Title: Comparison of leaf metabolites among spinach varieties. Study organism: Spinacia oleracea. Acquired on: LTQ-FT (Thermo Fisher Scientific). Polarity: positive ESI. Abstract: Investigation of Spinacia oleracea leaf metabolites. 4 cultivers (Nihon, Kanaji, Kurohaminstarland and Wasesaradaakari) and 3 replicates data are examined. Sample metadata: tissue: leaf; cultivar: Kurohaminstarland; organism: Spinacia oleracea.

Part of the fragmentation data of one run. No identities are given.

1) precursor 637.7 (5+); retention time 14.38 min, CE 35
+++, above 40% of base peak: m/z 768.7, 769.4
++, 10-40%: m/z 764.4
+, below 10%: m/z 755.0, 756.5, 628.5, 759.9, 962.6, 779.4, 965.0

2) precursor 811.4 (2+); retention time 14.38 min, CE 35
+++, above 40% of base peak: m/z 736.9
++, 10-40%: m/z 680.2, 1165.4, 680.9, 722.8, 666.1, 788.2
+, below 10%: m/z 793.6, 1164.6, 1222.5, 789.1, 1066.6, 728.1, 738.0, 1166.6, 1065.7, 723.5, 995.3

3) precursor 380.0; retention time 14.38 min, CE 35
+++, above 40% of base peak: m/z 312.0

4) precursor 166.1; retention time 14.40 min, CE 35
+++, above 40% of base peak: m/z 120.2
+, below 10%: m/z 149.2

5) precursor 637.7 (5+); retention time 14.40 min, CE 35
+++, above 40% of base peak: m/z 769.1
++, 10-40%: m/z 768.4, 764.5
+, below 10%: m/z 757.2, 750.1, 754.5, 755.4, 722.3

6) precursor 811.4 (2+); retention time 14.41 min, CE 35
+++, above 40% of base peak: m/z 736.8, 680.4
++, 10-40%: m/z 737.4, 1165.5, 788.5, 722.8, 666.2
+, below 10%: m/z 1164.5, 1066.4, 1222.5, 794.0, 1166.6, 1065.4, 727.7, 666.9, 793.3, 1221.5, 1067.4, 723.5, 1223.5

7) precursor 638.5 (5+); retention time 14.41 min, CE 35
+++, above 40% of base peak: m/z 769.1
+, below 10%: m/z 764.4, 770.0, 765.0, 768.4, 750.3, 760.0

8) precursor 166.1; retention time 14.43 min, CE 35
+++, above 40% of base peak: m/z 120.2
+, below 10%: m/z 149.2

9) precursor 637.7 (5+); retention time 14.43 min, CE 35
+++, above 40% of base peak: m/z 768.9
++, 10-40%: m/z 764.4
+, below 10%: m/z 749.9, 760.0

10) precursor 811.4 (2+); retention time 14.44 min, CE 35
+++, above 40% of base peak: m/z 736.9, 680.2
++, 10-40%: m/z 788.5, 1165.5, 680.9, 793.6
+, below 10%: m/z 666.2, 1222.5, 1164.5, 1066.4, 723.5, 722.8, 737.9, 728.0, 1065.5, 671.5, 1221.6, 995.5, 667.0, 794.3, 1166.6, 1223.5

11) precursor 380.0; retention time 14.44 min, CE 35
+++, above 40% of base peak: m/z 311.9

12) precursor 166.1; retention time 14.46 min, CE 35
+++, above 40% of base peak: m/z 120.2

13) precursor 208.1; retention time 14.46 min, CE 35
+++, above 40% of base peak: m/z 190.3, 152.2, 167.2, 151.2
++, 10-40%: m/z 138.1, 149.3, 184.8, 134.3, 166.2, 162.2, 180.2, 187.3, 146.2, 133.2, 148.2, 145.2, 172.8
+, below 10%: m/z 89.3, 198.8, 170.2, 90.2, 120.2, 124.3, 86.4, 159.9, 85.3, 116.4, 122.1

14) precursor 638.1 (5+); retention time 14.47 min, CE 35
+++, above 40% of base peak: m/z 769.0
++, 10-40%: m/z 764.4
+, below 10%: m/z 754.5

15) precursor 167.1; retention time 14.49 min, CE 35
+++, above 40% of base peak: m/z 121.2
++, 10-40%: m/z 120.3
+, below 10%: m/z 150.1

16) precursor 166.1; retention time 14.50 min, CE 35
+++, above 40% of base peak: m/z 120.2
+, below 10%: m/z 149.2

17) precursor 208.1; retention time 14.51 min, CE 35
+++, above 40% of base peak: m/z 190.2, 152.2, 151.2
++, 10-40%: m/z 138.3, 134.1, 146.3, 167.1, 180.2, 166.3, 184.9, 162.3, 133.3, 149.2, 187.3, 145.2, 89.5, 164.1, 198.9, 90.3, 195.6, 102.3, 165.0
+, below 10%: m/z 193.0, 176.3, 109.2, 101.1, 191.3, 144.1

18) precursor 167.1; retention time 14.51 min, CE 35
+++, above 40% of base peak: m/z 121.2
++, 10-40%: m/z 120.3
+, below 10%: m/z 150.1

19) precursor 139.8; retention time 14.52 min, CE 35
+++, above 40% of base peak: m/z 119.5, 121.4, 122.4, 96.4, 112.2
++, 10-40%: m/z 123.4, 82.5, 128.2, 95.3, 80.0, 97.1
+, below 10%: m/z 108.0, 79.3

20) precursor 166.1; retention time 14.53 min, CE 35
+++, above 40% of base peak: m/z 120.2
+, below 10%: m/z 149.0

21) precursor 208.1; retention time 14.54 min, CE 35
+++, above 40% of base peak: m/z 190.2, 152.2, 167.2, 133.3
++, 10-40%: m/z 151.2, 138.2, 180.2, 134.3, 146.3, 162.3, 166.3, 89.2, 184.7, 199.3
+, below 10%: m/z 191.2, 90.2, 195.6, 164.1, 149.3, 187.2, 148.3, 120.1, 145.1, 84.5, 163.1, 147.1, 172.2, 104.9

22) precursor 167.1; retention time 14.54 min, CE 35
+++, above 40% of base peak: m/z 121.2
++, 10-40%: m/z 120.3
+, below 10%: m/z 150.1

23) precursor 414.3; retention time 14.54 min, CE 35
+++, above 40% of base peak: m/z 249.1
++, 10-40%: m/z 166.1, 345.9, 173.2
+, below 10%: m/z 120.3, 404.8

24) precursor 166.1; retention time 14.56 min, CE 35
+++, above 40% of base peak: m/z 120.2
+, below 10%: m/z 149.2

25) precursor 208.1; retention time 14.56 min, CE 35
+++, above 40% of base peak: m/z 190.2, 138.3, 133.2, 151.2, 152.1, 134.2, 146.1
++, 10-40%: m/z 166.2, 180.2, 184.8, 167.2, 149.2, 90.2, 187.5, 195.8, 199.2, 162.2, 89.3, 148.1, 193.1
+, below 10%: m/z 136.4, 191.2, 121.5, 156.8, 168.2, 150.2, 102.1, 163.2

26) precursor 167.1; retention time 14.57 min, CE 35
+++, above 40% of base peak: m/z 121.2
++, 10-40%: m/z 120.3
+, below 10%: m/z 150.2

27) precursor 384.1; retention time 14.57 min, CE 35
+++, above 40% of base peak: m/z 252.1

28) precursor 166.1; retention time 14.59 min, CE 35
+++, above 40% of base peak: m/z 120.2
+, below 10%: m/z 149.1

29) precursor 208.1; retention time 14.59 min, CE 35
+++, above 40% of base peak: m/z 190.2, 152.2
++, 10-40%: m/z 151.2, 134.2, 138.2, 167.1, 133.2, 146.3, 162.3, 166.2, 180.3, 191.3, 89.4, 184.8, 149.2, 145.3, 199.2
+, below 10%: m/z 148.2, 193.3, 163.3, 150.4, 164.2, 84.9

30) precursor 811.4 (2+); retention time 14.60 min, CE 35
+++, above 40% of base peak: m/z 737.0, 680.4
++, 10-40%: m/z 736.3, 788.2, 679.8, 1165.5, 666.2, 1164.5, 722.8
+, below 10%: m/z 1066.4, 1222.6, 793.2, 794.0, 788.9, 1221.5, 1065.4, 1166.6, 667.0, 728.4, 723.5, 994.5, 995.5, 727.6

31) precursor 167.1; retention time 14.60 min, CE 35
+++, above 40% of base peak: m/z 121.2
++, 10-40%: m/z 120.3
+, below 10%: m/z 150.2

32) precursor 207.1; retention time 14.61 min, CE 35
+++, above 40% of base peak: m/z 151.2, 133.1
++, 10-40%: m/z 145.2, 89.3, 189.1
+, below 10%: m/z 163.2, 161.2

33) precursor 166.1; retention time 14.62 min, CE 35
+++, above 40% of base peak: m/z 120.2
+, below 10%: m/z 149.2

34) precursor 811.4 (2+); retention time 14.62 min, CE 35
+++, above 40% of base peak: m/z 736.8, 680.4
++, 10-40%: m/z 737.5, 722.8, 788.4, 666.3, 1165.5, 793.5, 1164.8, 1066.4
+, below 10%: m/z 728.1, 789.2, 1222.6, 1221.6, 1166.4, 723.6, 681.4, 1223.7

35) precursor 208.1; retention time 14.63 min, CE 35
+++, above 40% of base peak: m/z 190.1, 151.2, 152.3, 167.1
++, 10-40%: m/z 199.1, 134.2, 138.3, 133.3, 162.3, 146.2, 166.1, 179.9, 187.0, 184.7, 145.2, 191.2, 149.2, 89.2, 90.3
+, below 10%: m/z 178.7, 164.2, 196.2, 193.4, 121.2, 148.1, 150.2, 185.3, 195.5

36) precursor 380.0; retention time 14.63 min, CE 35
+++, above 40% of base peak: m/z 311.9

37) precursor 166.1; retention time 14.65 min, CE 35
+++, above 40% of base peak: m/z 120.2
+, below 10%: m/z 149.1

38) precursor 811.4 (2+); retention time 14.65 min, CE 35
+++, above 40% of base peak: m/z 736.8, 680.3
++, 10-40%: m/z 737.5, 788.4, 722.8, 1165.6, 681.0, 666.2, 793.6
+, below 10%: m/z 1164.8, 1222.5, 1066.4, 723.6, 666.9, 728.1, 1166.6, 1223.6, 308.3, 794.4, 1221.5, 995.5

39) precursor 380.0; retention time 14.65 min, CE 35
+++, above 40% of base peak: m/z 311.9

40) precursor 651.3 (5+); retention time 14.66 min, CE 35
+++, above 40% of base peak: m/z 899.0, 633.7, 637.2, 899.7, 639.1
++, 10-40%: m/z 778.3, 279.9, 638.4, 788.5, 756.3, 635.6, 787.3, 784.5, 640.8, 630.5, 774.3, 642.8, 887.0, 792.5, 742.2, 777.4, 771.6, 734.4, 763.5, 759.7, 773.0, 789.7, 712.8

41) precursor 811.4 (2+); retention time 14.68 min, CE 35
+++, above 40% of base peak: m/z 736.8, 680.2
++, 10-40%: m/z 737.5, 788.4, 722.9, 1165.5, 680.9, 666.1, 1164.5
+, below 10%: m/z 1222.6, 794.0, 1066.5, 728.1, 667.0, 1166.6, 1065.5, 793.3, 1221.6, 995.5

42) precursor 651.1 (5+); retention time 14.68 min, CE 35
+++, above 40% of base peak: m/z 899.0, 637.2, 639.1
++, 10-40%: m/z 899.9, 629.7, 633.6, 638.2, 642.2, 796.2, 279.8, 640.9, 789.0, 636.5, 956.9, 787.0, 635.3, 766.8, 625.7, 634.3, 893.0, 782.1, 620.7, 624.8, 740.7, 769.7, 631.6, 628.2
+, below 10%: m/z 956.2

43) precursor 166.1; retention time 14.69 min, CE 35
+++, above 40% of base peak: m/z 120.2
+, below 10%: m/z 149.1

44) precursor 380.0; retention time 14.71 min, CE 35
+++, above 40% of base peak: m/z 311.9

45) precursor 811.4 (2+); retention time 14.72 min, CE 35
+++, above 40% of base peak: m/z 736.8, 680.2
++, 10-40%: m/z 737.5, 666.4, 1165.5, 788.3, 680.9, 722.8
+, below 10%: m/z 793.6, 789.1, 1066.5, 1164.5, 1166.5, 1222.6, 1223.7, 723.6, 995.5, 308.2, 728.3, 1065.5

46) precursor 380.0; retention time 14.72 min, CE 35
+++, above 40% of base peak: m/z 312.0
++, 10-40%: m/z 311.4

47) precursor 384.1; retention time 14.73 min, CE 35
+++, above 40% of base peak: m/z 252.1

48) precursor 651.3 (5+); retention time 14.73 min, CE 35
+++, above 40% of base peak: m/z 637.2, 899.5, 633.6, 898.8, 630.0
++, 10-40%: m/z 638.6, 893.3, 639.4, 626.3, 632.6, 624.8, 642.2, 784.3, 796.3, 279.8, 749.3, 631.4, 622.7, 627.4, 756.2, 621.7, 956.3, 799.2, 783.5, 635.1, 789.3, 809.6, 791.7

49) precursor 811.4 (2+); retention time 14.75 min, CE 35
+++, above 40% of base peak: m/z 736.8, 680.3
++, 10-40%: m/z 737.5, 788.4, 723.0, 1165.5, 666.2, 1164.6
+, below 10%: m/z 1222.5, 1066.6, 667.0, 794.1, 728.1, 1065.5, 1166.6, 995.5, 793.3, 681.4, 801.9

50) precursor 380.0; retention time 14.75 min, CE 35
+++, above 40% of base peak: m/z 312.0

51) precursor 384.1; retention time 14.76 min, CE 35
+++, above 40% of base peak: m/z 252.1
